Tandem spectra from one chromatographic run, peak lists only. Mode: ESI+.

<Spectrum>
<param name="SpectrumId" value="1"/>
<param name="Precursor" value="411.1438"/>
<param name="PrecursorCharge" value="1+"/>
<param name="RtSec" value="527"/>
<peak_mz>71.0841 86.0957 108.0353 122.1070 155.0061 187.0353 205.0925 210.1385 225.1211 282.7573 295.2011 319.1989 322.2781 324.2829 343.1930 343.3469 344.1905 351.1527</peak_mz>
<h>0.09 0.35 0.12 0.10 0.17 0.09 0.09 0.09 0.10 0.10 0.14 0.14 0.09 0.10 1.00 0.09 0.10 0.11</h>
</Spectrum>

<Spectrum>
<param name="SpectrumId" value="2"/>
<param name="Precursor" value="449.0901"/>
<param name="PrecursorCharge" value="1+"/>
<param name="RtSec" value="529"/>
<peak_mz>87.0495 123.0382 133.0805 177.1605 184.0678 203.1044 206.1504 214.9114 221.1117 245.0498 251.0992 261.1764 300.8474 353.2906 367.1703 371.7567 391.3274 441.7513</peak_mz>
<h>0.51 0.33 0.45 0.44 1.00 0.36 0.43 0.34 0.55 0.33 0.34 0.35 0.38 0.63 0.38 0.42 0.33 0.43</h>
</Spectrum>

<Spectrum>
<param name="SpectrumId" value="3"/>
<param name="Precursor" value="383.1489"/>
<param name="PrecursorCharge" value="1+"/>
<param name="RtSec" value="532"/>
<peak_mz>71.0865 81.0072 95.0860 104.1060 115.0800 121.0664 123.0490 131.0785 165.1212 184.0734 199.0082 237.1030 267.1158 270.9074 281.1497 284.2893 324.3322 324.8478</peak_mz>
<h>0.67 0.38 1.00 0.70 0.38 0.39 0.46 0.89 0.50 0.43 0.46 0.40 0.56 0.78 0.55 0.50 0.48 0.55</h>
</Spectrum>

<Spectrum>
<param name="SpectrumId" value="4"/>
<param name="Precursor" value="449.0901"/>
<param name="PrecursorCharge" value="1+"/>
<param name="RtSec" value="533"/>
<peak_mz>59.0646 71.0488 74.1015 83.0086 83.0517 95.0892 125.0969 147.0616 150.1306 165.0853 182.0337 185.1251 223.0319 303.9688 319.2106 347.9616 374.6777 415.3245</peak_mz>
<h>0.63 0.80 0.69 0.56 0.69 0.60 0.64 0.59 0.63 0.70 0.51 0.54 0.57 0.82 0.56 0.57 1.00 0.92</h>
</Spectrum>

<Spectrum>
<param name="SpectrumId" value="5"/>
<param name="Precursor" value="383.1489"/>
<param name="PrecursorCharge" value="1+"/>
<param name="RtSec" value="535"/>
<peak_mz>57.0712 71.0838 95.0837 97.0678 97.0971 98.1068 99.0727 104.1087 113.1371 123.1127 158.1418 197.0718 208.9537 224.0168 238.1218 275.8320 324.3146 375.9254</peak_mz>
<h>1.00 0.50 0.69 0.85 0.60 0.47 0.49 0.50 0.50 0.74 0.56 0.49 0.51 0.46 0.74 0.78 0.48 0.59</h>
</Spectrum>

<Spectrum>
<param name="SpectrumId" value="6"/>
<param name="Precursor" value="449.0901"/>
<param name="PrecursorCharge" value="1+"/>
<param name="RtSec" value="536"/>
<peak_mz>55.0524 61.0229 89.0538 90.0556 90.9754 93.0238 112.0872 137.0530 151.1111 164.0569 288.1696 338.1365 342.0337 344.8611 360.9192 371.2463 372.8026 403.2915</peak_mz>
<h>1.00 0.74 0.88 0.77 0.73 0.54 0.54 0.63 0.72 0.68 0.56 0.70 0.64 0.60 0.60 0.56 0.59 0.86</h>
</Spectrum>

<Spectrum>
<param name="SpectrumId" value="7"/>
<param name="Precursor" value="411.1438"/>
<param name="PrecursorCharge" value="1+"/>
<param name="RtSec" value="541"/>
<peak_mz>71.0878 86.0941 104.1074 113.0959 115.0703 123.1178 126.0480 163.0065 221.1121 264.7957 270.1036 295.1958 296.1049 339.0434 343.1975 343.2803 344.2059 351.0374</peak_mz>
<h>0.14 0.37 0.16 0.12 0.13 0.17 0.14 0.15 0.12 0.13 0.11 0.12 0.12 0.21 1.00 0.12 0.12 0.12</h>
</Spectrum>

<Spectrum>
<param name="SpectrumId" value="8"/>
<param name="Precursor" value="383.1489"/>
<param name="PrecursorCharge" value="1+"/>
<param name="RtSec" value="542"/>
<peak_mz>55.0544 83.0868 95.0830 99.0474 111.1159 119.0809 121.0684 123.0749 123.1165 130.0031 137.1264 158.1088 165.0161 197.0735 284.2971 324.3201 325.1247 335.9070</peak_mz>
<h>0.84 0.90 1.00 0.64 0.71 0.46 0.53 0.85 0.61 0.59 0.69 0.63 0.67 0.48 0.47 0.51 0.53 0.54</h>
</Spectrum>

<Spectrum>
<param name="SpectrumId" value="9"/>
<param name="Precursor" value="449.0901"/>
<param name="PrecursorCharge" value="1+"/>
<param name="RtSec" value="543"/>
<peak_mz>73.0639 99.0402 125.0968 143.0697 182.9536 193.1941 194.0348 224.0574 248.0661 282.0899 284.1998 327.1906 373.2594 391.1866 391.2646 402.3191 408.2653 430.2901</peak_mz>
<h>1.00 0.63 0.55 0.52 0.41 0.67 0.43 0.56 0.54 0.54 0.42 0.48 0.57 0.45 0.66 0.52 0.68 0.41</h>
</Spectrum>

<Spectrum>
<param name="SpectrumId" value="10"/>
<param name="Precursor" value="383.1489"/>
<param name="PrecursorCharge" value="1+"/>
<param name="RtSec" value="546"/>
<peak_mz>59.0478 71.0853 81.0703 88.0745 111.1157 121.0191 165.0889 195.1059 225.0684 245.1451 245.2313 255.1082 259.0223 289.0588 297.1153 305.1099 323.1793 357.9243</peak_mz>
<h>0.66 0.42 0.46 0.56 0.71 0.48 0.54 0.46 0.51 0.62 0.45 0.63 0.45 0.45 0.47 0.54 1.00 0.40</h>
</Spectrum>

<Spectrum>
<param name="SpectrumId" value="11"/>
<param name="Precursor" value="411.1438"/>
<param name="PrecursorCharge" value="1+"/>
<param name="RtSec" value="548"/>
<peak_mz>59.0598 86.0519 86.0988 109.0963 124.0740 125.0201 137.0932 159.0824 249.1465 282.1548 301.8589 311.1598 311.8543 334.8725 343.1909 344.1973 345.2031 348.3177</peak_mz>
<h>0.11 0.10 0.23 0.12 0.13 0.12 0.13 0.21 0.11 0.12 0.12 0.14 0.14 0.23 1.00 0.41 0.15 0.13</h>
</Spectrum>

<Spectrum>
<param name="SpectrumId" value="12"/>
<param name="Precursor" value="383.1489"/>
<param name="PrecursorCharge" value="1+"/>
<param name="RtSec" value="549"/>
<peak_mz>57.0306 71.0832 83.0873 95.0826 98.0893 104.1033 115.0750 123.0787 140.0603 163.1091 164.0728 192.0188 231.0224 237.8908 251.1510 279.2104 307.8835 312.1190</peak_mz>
<h>0.77 0.79 0.58 0.83 0.58 1.00 0.91 0.59 0.72 0.67 0.63 0.88 0.74 0.56 0.62 0.52 0.56 0.56</h>
</Spectrum>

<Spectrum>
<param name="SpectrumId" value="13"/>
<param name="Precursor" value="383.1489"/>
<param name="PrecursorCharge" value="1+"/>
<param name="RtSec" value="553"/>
<peak_mz>59.0575 69.0660 81.0683 95.0814 97.0619 109.0926 155.0693 156.1729 166.9808 169.0823 181.0782 221.9758 267.1115 282.0528 284.2936 319.2136 327.1393 328.1364</peak_mz>
<h>0.41 0.41 0.55 1.00 0.45 0.48 0.53 0.41 0.68 0.53 0.47 0.39 0.88 0.49 0.49 0.52 0.56 0.43</h>
</Spectrum>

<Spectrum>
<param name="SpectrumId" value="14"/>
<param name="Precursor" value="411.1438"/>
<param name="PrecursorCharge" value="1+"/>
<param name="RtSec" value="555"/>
<peak_mz>86.0937 95.0837 104.1034 121.1032 139.1439 144.0663 162.0727 168.0958 184.0703 220.1674 243.1068 249.2295 253.0576 312.0156 343.1952 344.1928 374.9843 393.1915</peak_mz>
<h>0.09 0.10 0.11 0.07 0.08 0.12 0.11 0.08 0.17 0.08 0.08 0.14 0.07 0.11 1.00 0.27 0.08 0.09</h>
</Spectrum>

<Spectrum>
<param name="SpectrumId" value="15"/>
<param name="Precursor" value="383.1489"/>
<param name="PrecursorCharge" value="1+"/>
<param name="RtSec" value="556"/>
<peak_mz>57.0719 59.0476 83.0958 99.0520 99.0953 117.0895 123.1142 133.1008 149.0540 157.0958 161.0924 167.0018 176.9612 184.0738 210.7757 234.1047 306.8502 307.1528</peak_mz>
<h>0.54 0.98 0.67 0.78 0.71 0.72 0.82 0.58 0.53 0.51 0.60 0.66 0.60 1.00 0.64 0.76 0.63 0.63</h>
</Spectrum>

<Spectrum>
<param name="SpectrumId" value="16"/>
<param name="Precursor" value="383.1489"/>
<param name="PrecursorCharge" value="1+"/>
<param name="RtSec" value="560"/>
<peak_mz>69.0346 81.0690 83.0869 129.0892 152.1012 177.1292 188.1471 236.1580 241.0820 243.0344 255.1096 255.2029 267.0547 267.7668 288.8241 343.1252 364.1696 367.0322</peak_mz>
<h>0.54 0.96 1.00 0.43 0.42 0.44 0.59 0.55 0.47 0.54 0.37 0.37 0.52 0.42 0.60 0.41 0.69 0.38</h>
</Spectrum>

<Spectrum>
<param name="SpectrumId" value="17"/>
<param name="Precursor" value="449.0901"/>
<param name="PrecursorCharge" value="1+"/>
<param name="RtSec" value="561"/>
<peak_mz>57.0711 111.0815 120.0952 207.0945 250.0449 257.1512 275.1505 281.1292 285.1203 321.9334 343.9892 345.2725 348.2898 369.0033 385.3369 392.3119 413.3354 421.2614</peak_mz>
<h>1.00 0.64 0.88 0.84 0.69 0.50 0.58 0.58 0.67 0.51 0.57 0.51 0.60 0.51 0.68 0.71 0.61 0.59</h>
</Spectrum>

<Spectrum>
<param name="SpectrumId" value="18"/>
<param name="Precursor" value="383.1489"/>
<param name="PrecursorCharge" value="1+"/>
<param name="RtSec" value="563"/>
<peak_mz>57.0380 57.0653 59.0478 59.0687 95.0832 97.0614 104.1049 124.1138 147.0684 158.0819 159.1143 163.0716 176.1464 179.1192 184.0260 225.0791 239.0032 241.1595</peak_mz>
<h>0.61 1.00 0.65 0.82 0.64 1.00 0.70 0.79 0.77 0.61 0.64 0.85 0.70 0.68 0.97 0.90 0.79 0.82</h>
</Spectrum>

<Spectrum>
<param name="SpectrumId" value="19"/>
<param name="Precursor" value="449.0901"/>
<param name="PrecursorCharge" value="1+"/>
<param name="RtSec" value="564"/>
<peak_mz>71.0846 86.0540 89.0620 104.1004 123.0764 177.0911 181.0731 207.1053 230.8737 253.1351 289.0994 308.0538 309.1585 346.1616 385.3387 408.2865 430.2485 431.3000</peak_mz>
<h>0.50 0.44 1.00 0.52 0.46 0.44 0.35 0.51 0.54 0.58 0.48 0.50 0.41 0.37 0.46 0.72 0.56 0.61</h>
</Spectrum>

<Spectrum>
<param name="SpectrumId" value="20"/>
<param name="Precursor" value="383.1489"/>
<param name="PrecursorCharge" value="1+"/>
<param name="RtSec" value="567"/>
<peak_mz>104.1081 108.9158 111.0743 137.1347 155.0621 184.0680 195.0507 201.9982 221.0082 255.1146 259.9041 267.0457 281.0603 281.1128 295.1872 323.1756 325.1516 327.1338</peak_mz>
<h>0.71 0.51 0.51 0.69 0.44 0.63 0.68 0.47 1.00 0.43 0.45 0.45 0.50 0.47 0.52 0.55 0.42 0.68</h>
</Spectrum>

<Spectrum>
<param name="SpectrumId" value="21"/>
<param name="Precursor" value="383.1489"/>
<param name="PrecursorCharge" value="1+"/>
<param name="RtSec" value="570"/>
<peak_mz>72.0380 74.0984 93.0621 111.0811 119.0873 123.0444 165.0949 173.1397 203.1464 215.1342 225.0957 239.8772 267.1236 323.1379 325.1583 326.2791 365.1748 365.2391</peak_mz>
<h>0.67 0.83 0.75 0.89 0.58 0.84 1.00 0.73 0.98 0.79 0.61 0.58 0.58 0.64 0.71 0.72 0.63 0.70</h>
</Spectrum>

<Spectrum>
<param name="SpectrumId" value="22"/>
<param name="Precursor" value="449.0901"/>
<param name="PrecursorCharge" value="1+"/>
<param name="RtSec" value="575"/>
<peak_mz>81.0638 89.0623 96.0513 123.0830 133.0804 155.1074 165.0810 172.0197 265.1079 271.0290 273.1048 282.1607 290.7829 317.9214 341.3109 352.1701 363.0228 403.3038</peak_mz>
<h>0.82 1.00 0.73 0.68 0.79 0.73 0.66 0.77 0.92 0.61 0.72 0.55 0.59 0.62 0.55 0.54 0.79 0.62</h>
</Spectrum>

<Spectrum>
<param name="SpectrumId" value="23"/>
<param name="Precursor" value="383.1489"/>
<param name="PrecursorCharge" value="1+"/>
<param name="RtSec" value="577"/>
<peak_mz>57.0355 62.9277 85.1017 86.0956 90.9777 112.9920 123.0743 135.1173 177.0888 183.0323 195.0109 237.1102 245.8247 269.1175 282.1239 282.8243 323.1388 346.9207</peak_mz>
<h>0.52 0.56 0.76 1.00 0.57 0.48 0.57 0.57 0.50 0.51 0.68 1.00 0.56 0.56 0.49 0.57 0.58 0.58</h>
</Spectrum>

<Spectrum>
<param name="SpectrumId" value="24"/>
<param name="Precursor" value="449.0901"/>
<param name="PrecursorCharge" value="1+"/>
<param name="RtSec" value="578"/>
<peak_mz>59.0473 60.0394 140.0615 162.1190 184.0690 194.0836 235.0458 277.9229 285.8326 289.1475 291.1434 343.8972 371.1913 371.9099 374.7936 379.7569 401.1665 404.1878</peak_mz>
<h>1.00 0.52 0.55 0.48 0.86 0.49 0.47 0.78 0.58 0.68 0.47 0.56 0.61 0.67 0.54 0.59 0.76 0.51</h>
</Spectrum>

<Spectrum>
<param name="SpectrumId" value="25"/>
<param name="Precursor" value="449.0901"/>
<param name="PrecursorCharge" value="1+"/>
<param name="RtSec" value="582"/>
<peak_mz>60.0488 123.0502 123.0722 137.0163 219.2108 224.0961 240.9262 247.0699 247.9201 278.9404 283.2185 287.0919 307.2320 373.1263 389.9937 407.2737 408.1327 419.9325</peak_mz>
<h>0.69 0.67 0.62 0.79 0.71 0.39 0.38 0.37 0.47 0.60 0.54 0.67 0.78 0.43 0.41 1.00 0.52 0.60</h>
</Spectrum>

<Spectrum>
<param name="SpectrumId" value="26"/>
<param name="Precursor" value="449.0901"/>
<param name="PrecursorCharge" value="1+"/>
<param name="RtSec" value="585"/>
<peak_mz>79.0517 90.0569 104.1059 137.0116 138.1359 138.9756 139.0057 151.1100 268.2614 288.0716 305.1224 327.2239 359.1702 390.9199 391.0985 391.2377 412.0518 431.3151</peak_mz>
<h>0.52 0.50 0.80 0.46 0.72 0.87 1.00 0.61 0.52 0.53 0.54 0.85 0.63 0.55 0.47 0.60 0.67 0.56</h>
</Spectrum>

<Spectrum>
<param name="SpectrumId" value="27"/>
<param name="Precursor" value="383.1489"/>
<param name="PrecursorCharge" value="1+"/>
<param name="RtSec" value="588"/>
<peak_mz>72.0830 84.0858 101.0567 123.1142 125.0533 164.8484 166.1256 177.1272 183.0200 215.1032 215.1745 228.0133 253.1480 265.9124 323.1513 327.1314 331.2195 336.1285</peak_mz>
<h>0.44 0.52 0.54 1.00 0.46 0.49 0.44 0.75 0.62 0.47 0.55 0.59 0.51 0.62 0.87 0.43 0.47 0.47</h>
</Spectrum>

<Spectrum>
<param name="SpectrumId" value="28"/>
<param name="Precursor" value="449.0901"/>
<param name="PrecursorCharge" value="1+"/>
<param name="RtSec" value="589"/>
<peak_mz>57.0334 57.0677 59.0452 124.0664 165.1449 182.9610 184.0684 195.0799 249.1938 251.0883 263.0691 272.9959 287.1906 289.0928 349.1674 363.8376 396.2319 413.2671</peak_mz>
<h>0.71 0.52 0.84 1.00 0.80 0.89 0.58 0.64 0.52 0.52 0.60 0.73 0.64 0.66 0.58 0.75 0.61 0.61</h>
</Spectrum>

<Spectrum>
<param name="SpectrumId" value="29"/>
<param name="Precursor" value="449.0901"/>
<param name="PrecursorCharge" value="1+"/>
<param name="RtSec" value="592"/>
<peak_mz>71.0845 74.0488 89.0568 90.0892 112.0812 185.0803 218.9272 240.0917 247.1634 279.2158 295.1833 298.2238 335.1502 349.1834 389.1881 402.3250 430.1503 436.8215</peak_mz>
<h>0.49 0.83 0.48 0.49 0.48 0.52 0.48 1.00 0.80 0.59 0.49 0.57 0.64 0.66 0.54 0.58 0.68 0.48</h>
</Spectrum>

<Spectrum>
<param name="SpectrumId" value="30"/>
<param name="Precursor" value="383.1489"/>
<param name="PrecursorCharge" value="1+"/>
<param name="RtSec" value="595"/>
<peak_mz>57.0705 59.0445 97.0928 109.0992 133.0956 137.0927 184.0798 198.0802 200.9888 205.8636 223.0941 224.0193 225.0557 228.1067 255.1568 307.8723 325.2365 327.1468</peak_mz>
<h>1.00 0.64 0.56 0.93 0.49 0.55 0.51 0.67 0.62 0.60 0.60 0.45 0.48 0.49 0.45 0.47 0.57 0.53</h>
</Spectrum>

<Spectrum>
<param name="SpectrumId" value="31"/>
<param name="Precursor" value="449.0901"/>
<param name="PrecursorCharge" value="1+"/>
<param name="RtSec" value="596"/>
<peak_mz>87.0388 95.0915 99.0483 145.0999 169.0772 184.0719 248.9285 251.0898 277.1595 279.1645 283.2605 306.8331 334.1136 373.1556 379.2218 403.2632 409.2693 431.1993</peak_mz>
<h>0.78 0.67 0.60 0.87 0.57 0.86 0.53 0.74 0.59 0.85 0.72 1.00 0.61 0.64 0.86 0.56 0.73 0.64</h>
</Spectrum>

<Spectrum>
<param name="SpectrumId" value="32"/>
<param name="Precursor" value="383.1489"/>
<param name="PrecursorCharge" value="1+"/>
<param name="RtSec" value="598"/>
<peak_mz>59.0620 69.0696 81.0665 85.0228 95.0835 97.1015 104.1043 130.1585 138.9604 166.1629 181.1561 191.1693 230.8630 238.9176 273.2094 322.7969 324.3167 365.3060</peak_mz>
<h>1.00 0.74 0.71 0.55 0.92 0.50 0.72 0.59 0.53 0.57 0.52 0.49 0.67 0.48 0.70 0.75 0.72 0.50</h>
</Spectrum>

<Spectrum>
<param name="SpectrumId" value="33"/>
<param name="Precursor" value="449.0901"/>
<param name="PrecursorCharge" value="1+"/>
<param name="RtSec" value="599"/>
<peak_mz>71.0840 81.0672 90.9762 99.0472 137.0642 179.1082 185.0768 207.0878 219.1481 227.2060 261.0505 270.9826 274.8614 280.9630 293.1818 297.8842 313.0128 349.2151</peak_mz>
<h>0.44 0.53 1.00 0.50 0.77 0.46 0.63 0.70 0.56 0.48 0.61 0.75 0.96 0.47 0.48 0.50 0.54 0.45</h>
</Spectrum>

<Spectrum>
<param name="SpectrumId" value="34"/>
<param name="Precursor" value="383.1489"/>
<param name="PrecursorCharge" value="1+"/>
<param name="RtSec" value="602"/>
<peak_mz>59.0479 69.0649 81.0700 83.0862 85.0969 95.0856 97.0990 107.0888 111.0775 123.0426 123.0733 137.1322 262.9609 278.1050 281.1198 324.3255 332.1321 365.1610</peak_mz>
<h>0.77 0.50 0.71 0.45 0.42 1.00 0.42 0.58 0.43 0.42 0.48 0.49 0.53 0.76 0.45 0.42 0.52 0.44</h>
</Spectrum>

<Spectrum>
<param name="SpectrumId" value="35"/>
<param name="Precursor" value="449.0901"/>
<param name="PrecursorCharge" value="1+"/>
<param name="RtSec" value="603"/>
<peak_mz>123.1167 141.0150 141.0369 261.0695 302.9033 316.8612 321.2121 346.1063 348.8962 350.9798 360.8799 362.7489 374.9633 389.2007 396.2848 411.6565 430.8622 431.3360</peak_mz>
<h>0.49 0.38 0.37 0.50 0.39 0.50 0.41 0.46 0.66 1.00 0.70 0.48 0.37 0.48 0.43 0.68 0.52 0.71</h>
</Spectrum>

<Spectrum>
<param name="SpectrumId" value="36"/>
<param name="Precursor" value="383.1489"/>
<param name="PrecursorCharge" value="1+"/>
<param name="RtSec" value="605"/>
<peak_mz>57.0682 86.0673 111.0734 111.1108 124.1228 137.1273 139.0660 147.9967 159.1139 175.1539 183.0689 207.0929 249.0644 273.0913 281.1281 307.0971 327.1304 327.2108</peak_mz>
<h>0.38 0.50 0.42 1.00 0.65 0.44 0.41 0.36 0.68 0.38 0.45 0.47 0.50 0.41 0.37 0.51 0.45 0.40</h>
</Spectrum>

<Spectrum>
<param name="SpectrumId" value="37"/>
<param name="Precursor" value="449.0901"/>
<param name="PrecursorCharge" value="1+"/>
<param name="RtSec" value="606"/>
<peak_mz>57.0722 71.0852 74.9749 85.0995 111.1155 153.0458 196.0895 203.0864 212.8900 232.1671 321.0497 351.1280 378.1677 390.2628 391.1849 407.0602 409.2083 415.3487</peak_mz>
<h>0.71 0.68 0.61 0.53 0.77 0.53 0.59 1.00 0.48 0.50 0.96 0.61 0.72 0.49 0.73 0.80 0.81 0.60</h>
</Spectrum>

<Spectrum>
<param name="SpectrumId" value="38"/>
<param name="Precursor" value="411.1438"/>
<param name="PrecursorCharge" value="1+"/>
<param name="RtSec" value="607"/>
<peak_mz>59.0573 60.0422 86.0975 89.0556 109.1029 111.0813 119.0876 137.0000 181.0413 213.1341 239.2363 253.0950 311.1632 312.1693 343.1908 344.2002 353.2136 357.3028</peak_mz>
<h>0.08 0.08 0.22 0.09 0.14 0.29 0.13 0.12 0.08 0.09 0.08 0.10 0.08 0.08 1.00 0.16 0.13 0.08</h>
</Spectrum>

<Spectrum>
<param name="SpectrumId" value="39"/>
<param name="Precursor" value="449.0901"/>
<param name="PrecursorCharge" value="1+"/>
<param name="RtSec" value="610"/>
<peak_mz>59.0647 80.0501 127.0789 163.0747 231.8920 290.1737 300.8430 305.0667 309.1646 317.1142 329.7685 342.8743 371.6828 402.3031 403.2538 404.2892 431.3443 432.3518</peak_mz>
<h>0.62 0.90 1.00 0.82 0.83 0.57 0.68 0.59 0.64 0.88 0.57 0.56 0.58 0.78 0.70 0.57 0.61 0.90</h>
</Spectrum>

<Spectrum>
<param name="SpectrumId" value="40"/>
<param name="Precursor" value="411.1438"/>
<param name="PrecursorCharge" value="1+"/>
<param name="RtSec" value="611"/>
<peak_mz>86.0953 108.0408 109.1039 113.9832 132.0746 155.0236 187.1067 257.0877 283.2444 296.1864 311.0754 311.1406 323.0880 343.1875 344.2010 345.1745 353.1854 370.9696</peak_mz>
<h>0.61 0.17 0.24 0.18 0.22 0.15 0.23 0.25 0.22 0.14 0.19 0.19 0.15 1.00 0.39 0.14 0.30 0.22</h>
</Spectrum>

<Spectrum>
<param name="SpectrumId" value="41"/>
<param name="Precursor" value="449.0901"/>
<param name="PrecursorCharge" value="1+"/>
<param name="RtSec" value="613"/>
<peak_mz>59.0640 96.0890 157.0818 182.9493 184.0720 216.9873 239.9702 240.0978 256.8483 263.1339 273.9240 323.2067 325.8412 346.3410 368.7867 370.9812 388.8015 431.2817</peak_mz>
<h>0.91 0.57 0.94 0.60 0.60 0.62 0.84 0.86 0.65 0.62 0.57 0.58 0.61 1.00 0.61 0.61 0.57 0.66</h>
</Spectrum>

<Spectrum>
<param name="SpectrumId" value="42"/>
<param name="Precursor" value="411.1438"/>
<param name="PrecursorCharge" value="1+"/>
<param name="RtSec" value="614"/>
<peak_mz>83.0816 86.0948 107.0791 110.9708 123.0752 125.0586 125.0932 151.1450 195.0950 198.0041 203.0314 223.1717 235.0241 236.8812 343.1880 343.2756 344.1939 344.2892</peak_mz>
<h>0.21 0.75 0.16 0.14 0.17 0.15 0.21 0.22 0.18 0.19 0.15 0.16 0.19 0.27 1.00 0.19 0.51 0.14</h>
</Spectrum>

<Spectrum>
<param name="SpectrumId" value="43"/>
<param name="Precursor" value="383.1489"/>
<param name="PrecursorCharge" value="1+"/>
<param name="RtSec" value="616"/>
<peak_mz>59.0616 81.0700 83.0843 85.0984 121.0988 124.1167 139.0471 139.0742 181.0912 213.1517 251.0426 251.1165 268.9141 276.8747 319.8420 327.1340 337.2664 339.1345</peak_mz>
<h>0.57 0.50 0.54 1.00 0.39 0.38 0.50 0.50 0.40 0.38 0.61 0.57 0.38 0.45 0.46 0.55 0.46 0.44</h>
</Spectrum>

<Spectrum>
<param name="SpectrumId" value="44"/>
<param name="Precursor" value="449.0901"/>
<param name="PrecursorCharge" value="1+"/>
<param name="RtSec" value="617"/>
<peak_mz>59.0442 79.0530 86.0967 96.0911 108.0766 125.0570 171.0949 175.0600 192.0783 230.8881 321.7974 327.8459 333.1295 347.0053 407.8365 412.2754 423.1051 430.2180</peak_mz>
<h>0.71 1.00 0.69 0.75 0.49 0.56 0.62 0.63 0.55 0.67 0.63 0.50 0.69 0.53 0.95 0.69 0.59 0.62</h>
</Spectrum>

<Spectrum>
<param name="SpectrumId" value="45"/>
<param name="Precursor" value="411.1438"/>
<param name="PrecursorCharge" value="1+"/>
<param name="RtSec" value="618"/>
<peak_mz>71.0834 83.0868 86.0987 144.9847 155.0560 166.0636 177.1094 184.1305 205.0440 251.1232 265.0983 310.9671 311.1660 325.1562 329.0967 334.9289 343.1936 344.1937</peak_mz>
<h>0.19 0.14 0.51 0.16 0.11 0.28 0.19 0.12 0.15 0.13 0.12 0.12 0.12 0.22 0.11 0.11 1.00 0.33</h>
</Spectrum>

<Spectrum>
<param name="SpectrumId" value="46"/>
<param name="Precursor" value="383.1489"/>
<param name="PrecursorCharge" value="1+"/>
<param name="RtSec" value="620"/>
<peak_mz>59.0576 71.0829 110.0991 112.0763 115.0734 135.0910 160.1145 174.9819 177.0932 205.1937 224.1077 259.8271 273.1184 281.1190 295.1833 305.8735 309.1342 327.1518</peak_mz>
<h>0.85 1.00 0.44 0.53 0.60 0.48 0.53 0.51 0.49 0.48 0.48 0.46 0.73 0.54 0.41 0.59 0.43 0.56</h>
</Spectrum>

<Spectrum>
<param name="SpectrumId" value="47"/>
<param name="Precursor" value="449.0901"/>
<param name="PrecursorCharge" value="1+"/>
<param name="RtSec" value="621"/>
<peak_mz>99.1128 109.0987 115.0738 123.0776 131.0664 193.1138 235.0851 254.2552 277.1872 295.1617 305.0483 328.8853 331.6642 347.1287 349.2320 355.1176 412.7583 429.0484</peak_mz>
<h>0.58 0.53 0.50 1.00 0.60 0.89 0.42 0.68 0.42 0.39 0.40 0.40 0.46 0.42 0.42 0.44 0.47 0.78</h>
</Spectrum>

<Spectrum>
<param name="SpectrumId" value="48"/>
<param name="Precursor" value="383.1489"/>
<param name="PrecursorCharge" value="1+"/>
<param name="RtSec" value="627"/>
<peak_mz>56.0256 59.0576 79.0473 81.0661 83.0821 95.0804 97.0661 107.0815 109.0653 112.1139 133.1058 137.0520 152.9431 195.0249 205.1487 239.0887 255.8201 295.0940</peak_mz>
<h>0.47 1.00 0.98 0.57 0.66 0.92 0.49 0.53 0.54 0.69 0.87 0.54 0.97 0.48 0.55 0.52 0.47 0.64</h>
</Spectrum>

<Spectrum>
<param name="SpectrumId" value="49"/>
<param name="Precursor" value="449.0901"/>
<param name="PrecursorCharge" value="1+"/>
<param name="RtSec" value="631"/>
<peak_mz>59.0603 75.0516 93.0654 172.1642 177.1565 193.1056 219.0341 248.1354 349.1295 349.1616 351.1308 387.1628 387.2362 388.3293 403.2650 408.1321 408.1811 411.7333</peak_mz>
<h>0.70 0.79 0.70 0.68 0.55 0.47 0.45 0.49 0.52 0.50 0.43 1.00 0.58 0.46 0.47 0.79 0.50 0.42</h>
</Spectrum>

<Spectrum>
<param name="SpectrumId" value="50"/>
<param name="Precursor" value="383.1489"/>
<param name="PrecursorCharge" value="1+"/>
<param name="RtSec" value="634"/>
<peak_mz>57.0696 59.0619 85.0474 95.0526 121.1008 123.1188 145.0571 165.0037 217.9553 227.0568 227.8727 239.0550 245.1296 267.1229 299.8351 324.3210 325.1828 343.1755</peak_mz>
<h>0.70 0.89 0.47 0.56 0.88 0.76 0.79 0.55 0.65 0.52 0.53 0.51 0.75 0.62 0.48 1.00 0.48 0.51</h>
</Spectrum>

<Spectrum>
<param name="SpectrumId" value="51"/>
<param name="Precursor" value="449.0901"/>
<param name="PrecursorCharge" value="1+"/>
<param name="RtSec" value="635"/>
<peak_mz>59.0456 59.0577 89.0604 149.0962 166.2131 169.9981 184.0703 184.0934 206.1213 292.1064 335.1127 343.2142 367.0993 367.1440 408.1200 409.0897 426.7409 431.1147</peak_mz>
<h>0.87 0.72 0.83 0.78 0.67 0.91 0.95 0.72 0.61 0.98 0.79 0.61 0.90 0.58 0.80 0.78 0.79 1.00</h>
</Spectrum>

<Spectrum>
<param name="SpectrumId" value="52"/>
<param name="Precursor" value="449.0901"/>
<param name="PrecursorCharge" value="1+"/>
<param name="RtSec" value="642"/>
<peak_mz>71.0863 101.0606 125.0546 184.0744 202.1217 207.0906 245.0703 263.0351 269.0903 282.0231 345.0203 351.1434 364.1097 404.2892 407.2055 408.1279 408.1683 433.1813</peak_mz>
<h>0.63 0.75 0.70 0.49 0.47 0.51 0.53 0.56 0.60 0.80 0.61 0.61 0.49 0.52 0.49 1.00 0.59 0.77</h>
</Spectrum>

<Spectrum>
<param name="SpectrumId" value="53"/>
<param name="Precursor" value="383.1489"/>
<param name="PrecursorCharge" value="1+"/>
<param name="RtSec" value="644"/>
<peak_mz>55.0530 59.0509 73.0624 100.0770 107.9708 112.0475 128.0683 135.1185 141.0785 195.0002 207.0267 211.0916 227.1374 251.1151 267.1307 280.9200 282.8287 349.2412</peak_mz>
<h>0.64 0.95 0.45 0.57 0.51 0.45 0.52 0.88 0.52 0.48 0.51 1.00 0.57 0.41 0.45 0.63 0.53 0.60</h>
</Spectrum>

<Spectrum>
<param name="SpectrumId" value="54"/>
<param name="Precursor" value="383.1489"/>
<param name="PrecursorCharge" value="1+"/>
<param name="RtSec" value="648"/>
<peak_mz>57.0655 71.0829 73.0283 84.0821 95.0828 135.0565 142.0188 179.1704 221.1164 223.0925 223.1341 240.9332 278.0495 288.9880 300.8718 308.2591 323.0094 356.7911</peak_mz>
<h>0.96 0.52 0.54 0.52 1.00 0.52 0.46 0.53 0.79 0.57 0.47 0.42 0.45 0.50 0.43 0.48 0.42 0.45</h>
</Spectrum>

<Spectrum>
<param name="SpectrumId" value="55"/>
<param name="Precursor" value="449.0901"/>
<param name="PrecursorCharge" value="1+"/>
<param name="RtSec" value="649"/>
<peak_mz>150.9695 178.0868 232.0194 264.8704 285.1509 286.1570 301.3112 318.3006 325.0195 344.3004 349.1223 350.1459 351.1307 353.1274 367.0932 408.1236 409.1100 431.2961</peak_mz>
<h>0.61 0.49 0.39 0.79 0.38 0.32 0.51 0.44 0.32 0.40 0.88 0.30 0.65 0.30 1.00 0.68 0.61 0.40</h>
</Spectrum>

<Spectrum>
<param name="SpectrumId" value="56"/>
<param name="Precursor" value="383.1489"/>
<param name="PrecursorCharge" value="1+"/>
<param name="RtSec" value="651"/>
<peak_mz>59.0499 71.0846 85.0648 87.0975 111.0647 123.0429 129.1325 130.1631 195.1020 255.1226 255.2047 265.0995 281.1204 283.8638 324.3080 338.0029 347.2306 367.1024</peak_mz>
<h>1.00 0.97 0.83 0.72 0.51 0.63 0.55 0.47 0.72 0.45 0.55 0.47 0.67 0.63 0.54 0.62 0.49 0.44</h>
</Spectrum>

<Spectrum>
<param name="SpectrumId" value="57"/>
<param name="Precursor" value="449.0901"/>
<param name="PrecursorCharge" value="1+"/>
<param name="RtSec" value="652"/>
<peak_mz>83.0829 109.1098 133.0789 154.9754 174.0287 195.1310 207.0841 270.1708 285.1425 286.1466 315.0652 325.9471 349.2304 361.2497 367.0762 377.2000 392.1889 408.1282</peak_mz>
<h>0.32 0.33 0.36 0.37 0.61 0.35 0.42 0.46 0.61 0.38 0.30 0.34 0.27 0.31 0.31 0.28 0.29 1.00</h>
</Spectrum>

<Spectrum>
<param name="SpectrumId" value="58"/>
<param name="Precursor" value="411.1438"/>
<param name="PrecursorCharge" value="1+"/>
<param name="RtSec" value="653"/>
<peak_mz>57.0676 93.0284 101.0595 102.0682 105.0672 109.0971 140.0752 175.0493 181.0230 181.0724 197.0754 197.1125 258.1078 310.1667 343.1916 344.1978 354.0918 371.1169</peak_mz>
<h>0.21 0.14 0.12 0.14 0.14 0.15 0.17 0.16 0.21 0.17 0.12 0.12 0.13 0.15 1.00 0.14 0.14 0.12</h>
</Spectrum>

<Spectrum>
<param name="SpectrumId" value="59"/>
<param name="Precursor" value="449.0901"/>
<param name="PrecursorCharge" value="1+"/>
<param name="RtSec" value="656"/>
<peak_mz>115.0352 123.0546 212.0867 221.1140 249.0708 251.0833 256.2082 277.1438 286.1546 310.1781 349.1175 350.1505 366.1166 367.0905 385.1896 391.1997 407.0986 408.1197</peak_mz>
<h>0.56 0.73 0.49 0.57 0.57 0.47 0.52 0.59 0.86 0.49 1.00 0.70 0.62 0.51 0.49 0.56 0.55 0.59</h>
</Spectrum>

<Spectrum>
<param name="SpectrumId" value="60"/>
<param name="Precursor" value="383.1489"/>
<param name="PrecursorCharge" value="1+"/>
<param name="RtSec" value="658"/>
<peak_mz>59.0555 81.0658 83.0843 96.0862 111.0796 113.0895 163.0162 163.1466 182.0116 193.1433 197.0764 249.0464 249.0991 250.0311 284.2956 309.1517 322.0209 325.1994</peak_mz>
<h>0.90 0.65 1.00 0.69 0.56 0.61 0.52 0.84 0.50 0.61 0.72 0.71 0.51 0.65 0.87 0.56 0.56 0.45</h>
</Spectrum>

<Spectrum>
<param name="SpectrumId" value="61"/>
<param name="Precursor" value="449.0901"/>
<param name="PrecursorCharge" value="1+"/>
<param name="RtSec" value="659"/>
<peak_mz>69.0422 95.0807 123.0787 125.0592 151.1405 285.1584 287.1379 318.8370 331.0931 349.1362 350.9329 350.9866 367.1142 406.9638 408.1265 430.1873 431.2358 431.3484</peak_mz>
<h>0.27 0.36 0.33 0.21 0.25 0.26 0.39 0.24 0.27 1.00 0.24 0.23 0.22 0.29 0.80 0.29 0.25 0.36</h>
</Spectrum>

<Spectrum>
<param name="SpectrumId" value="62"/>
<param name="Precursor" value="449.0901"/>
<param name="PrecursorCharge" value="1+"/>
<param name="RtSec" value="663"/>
<peak_mz>57.0698 59.0594 95.0853 129.0179 165.0898 234.1179 245.0869 286.1538 341.3011 343.0235 349.1296 351.1285 355.7638 372.0063 374.2548 408.1318 409.8026 431.2519</peak_mz>
<h>0.53 0.44 0.87 0.48 0.43 0.73 0.39 0.54 0.93 0.45 1.00 0.51 0.40 0.39 0.68 0.82 0.70 0.41</h>
</Spectrum>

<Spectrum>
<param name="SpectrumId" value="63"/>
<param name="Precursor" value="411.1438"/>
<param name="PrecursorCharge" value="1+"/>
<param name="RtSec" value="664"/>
<peak_mz>67.0517 86.1015 105.1070 138.0289 140.0679 141.0554 155.0168 155.0830 155.1389 168.0834 195.1044 217.1342 290.2431 311.1612 343.1933 344.1930 353.1570 355.1330</peak_mz>
<h>0.22 0.62 0.15 0.21 0.17 0.20 0.17 0.18 0.20 0.16 0.17 0.21 0.16 0.34 1.00 0.39 0.22 0.16</h>
</Spectrum>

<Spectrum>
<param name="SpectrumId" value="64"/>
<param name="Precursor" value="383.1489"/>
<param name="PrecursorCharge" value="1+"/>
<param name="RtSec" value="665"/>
<peak_mz>81.0652 103.0357 109.1059 117.0050 127.0734 133.0973 140.1027 167.1372 173.1281 209.0051 219.0324 253.1043 259.9036 297.2428 327.1333 327.2214 328.8882 366.2430</peak_mz>
<h>0.67 0.90 0.73 0.77 0.62 0.65 0.56 0.73 0.55 0.70 0.58 1.00 0.65 0.83 0.81 0.66 0.80 0.61</h>
</Spectrum>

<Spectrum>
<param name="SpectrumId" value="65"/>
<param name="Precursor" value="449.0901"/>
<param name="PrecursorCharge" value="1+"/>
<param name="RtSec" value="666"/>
<peak_mz>60.0526 85.0617 120.0869 209.0856 241.9642 254.0725 287.1613 289.1482 293.0825 316.8517 318.1733 328.0179 329.8335 344.0548 361.3172 367.1026 383.1551 391.2470</peak_mz>
<h>0.43 0.48 0.41 0.40 0.62 0.44 0.49 0.45 0.49 0.40 0.44 0.46 0.60 0.45 0.61 1.00 0.52 0.73</h>
</Spectrum>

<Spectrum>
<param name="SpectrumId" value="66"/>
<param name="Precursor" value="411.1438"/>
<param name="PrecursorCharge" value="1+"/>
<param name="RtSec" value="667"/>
<peak_mz>60.0538 81.0642 86.0974 88.0855 125.0017 137.1269 145.0492 152.1510 167.0806 182.1070 201.1616 251.1601 251.1903 343.1931 344.2010 346.3338 367.1740 371.1435</peak_mz>
<h>0.23 0.11 0.19 0.10 0.09 0.08 0.08 0.12 0.08 0.13 0.10 0.14 0.09 1.00 0.25 0.12 0.10 0.08</h>
</Spectrum>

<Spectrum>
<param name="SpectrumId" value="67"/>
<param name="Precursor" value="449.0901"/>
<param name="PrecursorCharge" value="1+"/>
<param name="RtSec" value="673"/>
<peak_mz>60.0748 86.0923 153.0676 161.1275 171.0327 179.1425 184.0660 231.9185 237.1387 286.1437 304.3359 347.0796 349.1321 349.1801 351.1315 367.1023 368.1085 391.2921</peak_mz>
<h>0.41 0.61 0.51 0.54 0.42 0.46 0.44 0.47 0.42 0.51 0.71 0.68 1.00 0.52 0.59 0.65 0.41 0.48</h>
</Spectrum>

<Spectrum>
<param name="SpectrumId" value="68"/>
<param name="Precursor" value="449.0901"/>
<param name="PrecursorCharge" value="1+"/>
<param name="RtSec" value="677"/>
<peak_mz>69.0668 71.0830 73.0500 129.1233 167.1403 168.0221 199.0489 216.9307 287.0761 320.8023 364.8510 367.1114 368.1003 403.2728 407.2294 408.1182 409.1930 418.1172</peak_mz>
<h>1.00 1.00 0.58 0.69 0.42 0.51 0.48 0.76 0.58 0.56 0.62 0.57 0.88 0.57 0.81 0.72 0.48 0.77</h>
</Spectrum>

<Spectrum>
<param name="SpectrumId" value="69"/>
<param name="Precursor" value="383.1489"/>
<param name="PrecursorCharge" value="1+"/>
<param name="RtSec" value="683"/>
<peak_mz>59.0513 74.0923 103.0076 109.0958 123.0453 174.0738 221.0442 235.0941 244.9873 251.1133 251.9161 252.0896 255.1524 279.0352 279.0795 306.0510 325.1795 365.3113</peak_mz>
<h>0.68 0.65 0.80 0.86 1.00 0.63 0.49 0.63 0.48 0.50 0.47 0.72 0.47 0.68 0.65 0.86 0.83 0.61</h>
</Spectrum>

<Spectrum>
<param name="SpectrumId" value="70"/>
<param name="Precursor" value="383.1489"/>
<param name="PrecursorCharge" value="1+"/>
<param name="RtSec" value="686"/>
<peak_mz>67.0505 83.0860 86.0597 99.0848 101.1066 123.0746 135.0440 163.1469 189.0718 205.1477 229.1582 237.0410 252.8180 281.1185 288.8548 303.2426 310.1697 337.0975</peak_mz>
<h>0.39 1.00 0.38 0.48 0.49 0.46 0.39 0.88 0.39 0.37 0.39 0.54 0.37 0.43 0.47 0.46 0.36 0.35</h>
</Spectrum>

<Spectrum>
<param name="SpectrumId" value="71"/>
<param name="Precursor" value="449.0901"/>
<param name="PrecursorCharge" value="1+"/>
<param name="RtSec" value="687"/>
<peak_mz>57.0325 89.0541 95.0845 96.0841 109.1026 111.1172 113.0551 132.9935 133.0848 165.0915 184.0671 186.8807 193.1188 245.1017 266.0058 290.1246 374.3047 381.2846</peak_mz>
<h>0.66 0.53 1.00 0.73 0.78 0.85 0.62 0.59 0.67 0.50 0.94 0.51 0.50 0.57 0.51 0.52 0.62 0.80</h>
</Spectrum>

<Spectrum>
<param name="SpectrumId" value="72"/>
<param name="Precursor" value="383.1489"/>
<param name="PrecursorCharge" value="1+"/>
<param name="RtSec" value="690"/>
<peak_mz>57.0681 59.0596 117.0912 122.0654 123.1115 125.0560 171.1187 181.0867 197.0639 199.1416 209.0061 245.0790 252.9860 253.0664 306.0920 341.2668 347.9245 365.1613</peak_mz>
<h>0.43 0.84 0.75 0.63 0.40 0.44 0.43 0.56 0.40 0.60 0.62 1.00 0.47 0.57 0.48 0.53 0.49 0.56</h>
</Spectrum>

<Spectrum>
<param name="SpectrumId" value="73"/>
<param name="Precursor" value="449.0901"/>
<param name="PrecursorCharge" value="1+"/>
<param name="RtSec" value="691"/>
<peak_mz>123.0801 127.1059 135.1139 137.0582 175.1040 201.1257 240.1327 269.8761 273.1600 281.1662 330.7988 335.1730 349.1315 351.1258 367.1021 369.0807 373.2734 395.2227</peak_mz>
<h>0.50 0.50 0.44 0.33 0.34 0.38 0.47 0.31 0.31 0.35 0.32 0.31 0.37 0.46 1.00 0.43 0.79 0.49</h>
</Spectrum>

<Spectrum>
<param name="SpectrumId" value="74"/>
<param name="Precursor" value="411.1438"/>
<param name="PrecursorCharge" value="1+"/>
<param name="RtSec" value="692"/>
<peak_mz>85.0245 85.0590 86.0957 87.1050 97.0945 121.0630 124.9994 147.0432 163.0091 177.1541 179.0351 248.0013 280.1097 288.8459 311.1765 339.1886 343.1942 344.1955</peak_mz>
<h>0.22 0.12 0.31 0.15 0.11 0.21 0.11 0.18 0.15 0.12 0.15 0.13 0.12 0.15 0.12 0.13 1.00 0.24</h>
</Spectrum>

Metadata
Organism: Homo sapiens
Acquired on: 6520 Quadrupole Time-of-Flight LC/MS
Preparation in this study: Curcumin incubated with human liver microsomes in vitro; analysed by LC-QTOF MS on an Agilent 6520.
Study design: In vitro metabolism of curcumin by human liver microsomes, analysed by LC-MS to detect curcumin metabolites.
Sample: material: human liver microsomes; setting: in vitro incubation; treatment: curcumin
Study: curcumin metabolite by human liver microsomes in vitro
